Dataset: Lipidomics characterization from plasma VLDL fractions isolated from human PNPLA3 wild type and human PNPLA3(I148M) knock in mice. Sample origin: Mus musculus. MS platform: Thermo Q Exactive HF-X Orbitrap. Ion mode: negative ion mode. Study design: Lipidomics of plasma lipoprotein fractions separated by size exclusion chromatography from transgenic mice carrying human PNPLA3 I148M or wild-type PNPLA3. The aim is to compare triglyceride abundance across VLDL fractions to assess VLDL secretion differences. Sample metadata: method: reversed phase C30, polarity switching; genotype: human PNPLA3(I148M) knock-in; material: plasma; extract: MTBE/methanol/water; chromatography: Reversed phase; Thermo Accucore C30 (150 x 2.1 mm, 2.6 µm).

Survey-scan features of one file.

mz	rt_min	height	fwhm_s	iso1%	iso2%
256.8812	26.46	5.3e4	62	-	-
248.9043	26.48	1.7e5	7	-	-
249.0019	26.56	6.8e4	10	-	-
224.9309	26.59	6.1e4	15	-	-
249.0422	26.60	1.8e5	6	-	-
260.9163	26.65	5.0e4	44	-	-
248.9495	26.66	8.3e4	8	-	-
249.0020	26.71	6.5e4	16	-	-
249.0495	26.74	1.9e5	4	-	-
352.8542	26.84	8.0e4	5	-	-
246.8527	26.84	7.1e4	27	-	-
248.8500	26.84	6.7e4	16	-	-
249.9639	26.84	5.1e4	28	-	-
248.8970	26.86	1.6e5	9	-	-
248.9973	26.87	8.2e4	31	-	-
224.9334	26.87	6.0e4	11	-	-
248.9410	26.89	9.1e4	11	-	-
248.9044	26.90	1.8e5	12	-	-
248.9394	27.04	1.0e5	14	-	-
249.0023	27.04	8.0e4	8	-	-
249.0410	27.15	1.4e5	7	-	-
245.9891	27.24	5.4e4	34	-	-
325.1845	27.48	5.4e4	51	-	-
253.0826	27.51	5.6e4	19	-	-
335.8916	27.52	4.8e4	29	-	-
249.0020	27.61	1.2e5	25	-	-
249.9639	27.63	4.8e4	28	-	-
224.8953	27.69	6.2e4	20	-	-
248.7298	27.69	5.1e4	17	-	-
248.9974	27.70	1.0e5	43	-	-
390.8218	27.73	6.1e4	7	-	-
224.9283	27.75	8.6e4	25	-	-
210.8976	27.75	5.8e4	40	-	-
384.9359	27.81	5.4e4	35	-	-
356.9141	27.85	5.5e4	70	-	-
225.8973	27.90	7.0e4	3	-	-
236.9295	27.91	8.4e4	27	-	-
229.0507	27.91	5.3e4	23	-	-
348.8573	27.94	5.6e4	24	-	-
248.8278	27.99	4.9e4	23	-	-
248.9973	28.00	1.2e5	24	-	-
224.9323	28.09	7.4e4	34	-	-
236.9294	28.17	9.2e4	25	-	-
346.9967	28.20	5.6e4	14	-	-
248.7300	28.21	5.6e4	50	-	-
248.9408	28.23	1.4e5	17	-	-
249.0018	28.23	1.2e5	18	-	-
249.2143	28.23	5.5e4	10	-	-
248.8295	28.24	5.0e4	13	-	-
229.0508	28.30	5.3e4	10	-	-
224.9303	28.33	8.7e4	24	-	-
335.8915	28.33	5.6e4	15	-	-
248.9381	28.35	1.3e5	13	-	-
359.9027	28.35	4.9e4	12	-	-
260.9161	28.42	6.2e4	81	-	-
247.1053	28.44	5.5e4	49	-	-
249.1177	28.44	5.0e4	30	-	-
249.9640	28.47	5.8e4	38	-	-
281.0837	28.50	4.8e4	22	-	-
331.9729	28.53	5.2e4	8	-	-
229.9976	28.56	5.4e4	28	-	-
249.0022	28.57	1.4e5	20	-	-
346.8847	28.57	6.1e4	5	-	-
224.9284	28.59	8.6e4	13	-	-
348.8573	28.63	5.6e4	5	-	-
235.9192	28.63	5.1e4	6	-	-
236.9294	28.65	9.7e4	10	-	-
258.9164	28.66	5.6e4	13	-	-
224.9325	28.69	7.8e4	14	-	-
481.9234	28.71	4.9e4	25	-	-
248.9495	28.75	1.1e5	13	-	-
212.9790	28.77	5.1e4	27	-	-
384.9357	28.78	4.9e4	5	-	-
225.8970	28.80	6.0e4	11	-	-
248.9448	28.83	1.4e5	10	-	-
248.9371	28.87	8.9e4	12	-	-
